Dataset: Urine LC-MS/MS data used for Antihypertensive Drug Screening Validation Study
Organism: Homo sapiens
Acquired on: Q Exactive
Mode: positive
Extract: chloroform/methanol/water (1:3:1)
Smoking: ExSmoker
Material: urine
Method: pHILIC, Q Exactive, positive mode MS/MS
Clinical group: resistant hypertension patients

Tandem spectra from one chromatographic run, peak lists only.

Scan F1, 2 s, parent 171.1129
strong (>30%): 125.1075 171.1132
medium (5-30%): 55.0546 57.0577 72.0445 84.0809 89.0706 108.0804
weak (<5%): 114.0910 142.0865 154.0866

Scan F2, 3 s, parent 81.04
strong (>30%): 54.0343
medium (5-30%): 53.9977

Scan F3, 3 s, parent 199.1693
strong (>30%): 69.0700 111.1163
medium (5-30%): 53.0026 55.0548 158.1548

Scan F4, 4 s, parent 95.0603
strong (>30%): 53.9977 54.0343 95.0600
weak (<5%): 68.0496

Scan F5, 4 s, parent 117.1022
strong (>30%): 72.0447 74.0965 100.0754
medium (5-30%): 117.1014

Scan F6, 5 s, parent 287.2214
strong (>30%): 69.0700 111.1163
medium (5-30%): 55.0546 75.9942

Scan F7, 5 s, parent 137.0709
strong (>30%): 94.0648 137.0715
medium (5-30%): 96.0443 110.0596
weak (<5%): 53.0389 65.0386 93.0572 109.8781

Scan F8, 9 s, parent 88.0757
strong (>30%): 70.0650 71.0605 88.0760
weak (<5%): 61.0569

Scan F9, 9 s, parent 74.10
strong (>30%): 57.0451 74.0964

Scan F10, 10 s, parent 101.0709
strong (>30%): 59.0606 60.0447
weak (<5%): 65.8962

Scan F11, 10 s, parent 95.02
strong (>30%): 53.9978 54.0343
weak (<5%): 67.0288 68.0496

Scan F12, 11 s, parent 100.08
strong (>30%): 55.0543 58.0290 83.0851
medium (5-30%): 82.0645

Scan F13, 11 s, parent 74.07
strong (>30%): 57.0452 74.0710
weak (<5%): 52.6559 71.9760

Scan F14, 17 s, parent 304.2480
strong (>30%): 69.0700 111.1164
medium (5-30%): 55.0547 199.1686
weak (<5%): 53.0027

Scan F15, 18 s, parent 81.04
strong (>30%): 53.9978 54.0343

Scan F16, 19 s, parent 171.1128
strong (>30%): 125.1078 171.1134
medium (5-30%): 55.0542 57.0573 72.0445 84.0802 89.0709 108.0805

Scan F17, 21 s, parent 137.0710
strong (>30%): 94.0649 137.0714
medium (5-30%): 96.0442 110.0600
weak (<5%): 53.0392 65.0386 93.0572

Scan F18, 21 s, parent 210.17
strong (>30%): 59.0494
medium (5-30%): 117.0905 150.0670 152.0071 168.0761 193.1425
weak (<5%): 169.0330 208.0131

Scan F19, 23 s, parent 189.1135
strong (>30%): 66.0339 107.0603 148.0867 189.1123
medium (5-30%): 62.9819 64.9274 123.9649

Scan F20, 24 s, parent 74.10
strong (>30%): 57.0451 74.0964

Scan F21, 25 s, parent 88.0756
strong (>30%): 70.0649 71.0606 88.0753

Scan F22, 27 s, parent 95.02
strong (>30%): 53.9977 54.0343

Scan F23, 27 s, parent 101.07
strong (>30%): 59.0605 60.0447
medium (5-30%): 60.0473 97.0411

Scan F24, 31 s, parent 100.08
strong (>30%): 55.0542 83.0850
medium (5-30%): 58.0290 82.0652

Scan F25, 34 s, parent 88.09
strong (>30%): 70.0650 71.0606 88.0871
weak (<5%): 56.0203

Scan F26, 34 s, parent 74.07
strong (>30%): 57.0452 74.0711
weak (<5%): 58.3177 60.8777 61.7717

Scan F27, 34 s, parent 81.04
strong (>30%): 53.9977 54.0343

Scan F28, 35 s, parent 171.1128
strong (>30%): 125.1077 171.1135
medium (5-30%): 55.0543 57.0573 72.0446 84.0809 89.0707 108.0804

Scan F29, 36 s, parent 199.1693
strong (>30%): 69.0701 111.1165
medium (5-30%): 55.0544 158.1532
weak (<5%): 53.0027 57.0700

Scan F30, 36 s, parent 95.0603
strong (>30%): 53.9978 54.0343 95.0602
medium (5-30%): 68.0497

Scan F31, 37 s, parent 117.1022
strong (>30%): 72.0444 74.0965 100.0755 117.1026
medium (5-30%): 59.0493 70.8955
weak (<5%): 57.0884

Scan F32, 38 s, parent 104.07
strong (>30%): 58.0655
medium (5-30%): 62.9819 86.0596 104.0701

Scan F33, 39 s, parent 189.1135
strong (>30%): 66.0340 107.0602 148.0867 189.1125
medium (5-30%): 62.9819 64.9273 123.9648 174.1097

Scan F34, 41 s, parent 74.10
strong (>30%): 57.0451 74.0964
weak (<5%): 60.9606 63.0378 71.3752

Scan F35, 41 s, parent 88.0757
strong (>30%): 70.0649 88.0753
medium (5-30%): 71.0605
weak (<5%): 60.0557

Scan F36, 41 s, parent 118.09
strong (>30%): 58.0655 59.0730
medium (5-30%): 72.8763

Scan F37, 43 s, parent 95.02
strong (>30%): 53.9977 54.0343
weak (<5%): 68.0496

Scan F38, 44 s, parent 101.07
strong (>30%): 59.0607 60.0448
medium (5-30%): 101.0703

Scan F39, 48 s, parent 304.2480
strong (>30%): 69.0701 111.1164
medium (5-30%): 53.0024 55.0544 199.1686
weak (<5%): 83.0851

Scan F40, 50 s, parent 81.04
strong (>30%): 53.9977 54.0342

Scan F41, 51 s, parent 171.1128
strong (>30%): 125.1078 171.1135
medium (5-30%): 55.0547 57.0574 72.0446 84.0811 89.0707 108.0805
weak (<5%): 83.0851

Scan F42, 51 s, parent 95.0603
strong (>30%): 53.9978 54.0343 95.0601
medium (5-30%): 68.0497

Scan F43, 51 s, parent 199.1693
strong (>30%): 69.0701 111.1165
medium (5-30%): 53.0023 55.0544 158.1546
weak (<5%): 83.0858

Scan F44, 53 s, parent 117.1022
strong (>30%): 72.0445 74.0964 100.0753
medium (5-30%): 87.0302 117.1026
weak (<5%): 53.0590 81.9223

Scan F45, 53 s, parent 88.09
strong (>30%): 70.0651 71.0605 88.0870
weak (<5%): 52.9098

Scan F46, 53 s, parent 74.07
strong (>30%): 57.0451 74.0710
weak (<5%): 57.0704

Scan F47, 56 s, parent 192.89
strong (>30%): 59.0495 121.9666
medium (5-30%): 114.0657 123.9645 144.9815 146.9804
weak (<5%): 110.0597 111.1164 117.0906 151.0959 152.0712

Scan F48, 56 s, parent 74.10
strong (>30%): 57.0451 74.0964
weak (<5%): 52.9763 57.0700 58.9840 66.1665

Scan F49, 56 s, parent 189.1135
strong (>30%): 66.0339 107.0604 148.0865 189.1126
medium (5-30%): 62.9819 64.9273 123.9648 128.8460
weak (<5%): 83.0083 124.0146 125.8904

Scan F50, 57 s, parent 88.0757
strong (>30%): 71.0607 88.0753
medium (5-30%): 70.0650

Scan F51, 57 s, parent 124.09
strong (>30%): 124.0867
medium (5-30%): 83.0601
weak (<5%): 89.9244

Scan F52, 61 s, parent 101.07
strong (>30%): 59.0607 60.0448
weak (<5%): 94.0960

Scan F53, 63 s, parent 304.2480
strong (>30%): 69.0699 111.1173
medium (5-30%): 53.0026 55.0546 199.1679
weak (<5%): 83.0857

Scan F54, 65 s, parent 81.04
strong (>30%): 53.9978 54.0343

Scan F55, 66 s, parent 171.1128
strong (>30%): 125.1076 171.1134
medium (5-30%): 55.0542 57.0573 72.0446 84.0809 89.0706 108.0804
weak (<5%): 154.0848

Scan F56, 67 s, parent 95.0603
strong (>30%): 53.9977 54.0343 95.0601
medium (5-30%): 68.0496

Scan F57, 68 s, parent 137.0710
strong (>30%): 137.0714
medium (5-30%): 94.0650 96.0442 110.0598
weak (<5%): 65.0386 76.9986 92.0496 93.0571 100.0810

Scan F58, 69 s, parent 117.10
strong (>30%): 72.0444 74.0964 100.0753
medium (5-30%): 117.1025

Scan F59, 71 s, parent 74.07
strong (>30%): 57.0451 74.0715

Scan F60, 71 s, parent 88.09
strong (>30%): 70.0649 71.0605 88.0870
weak (<5%): 53.0726
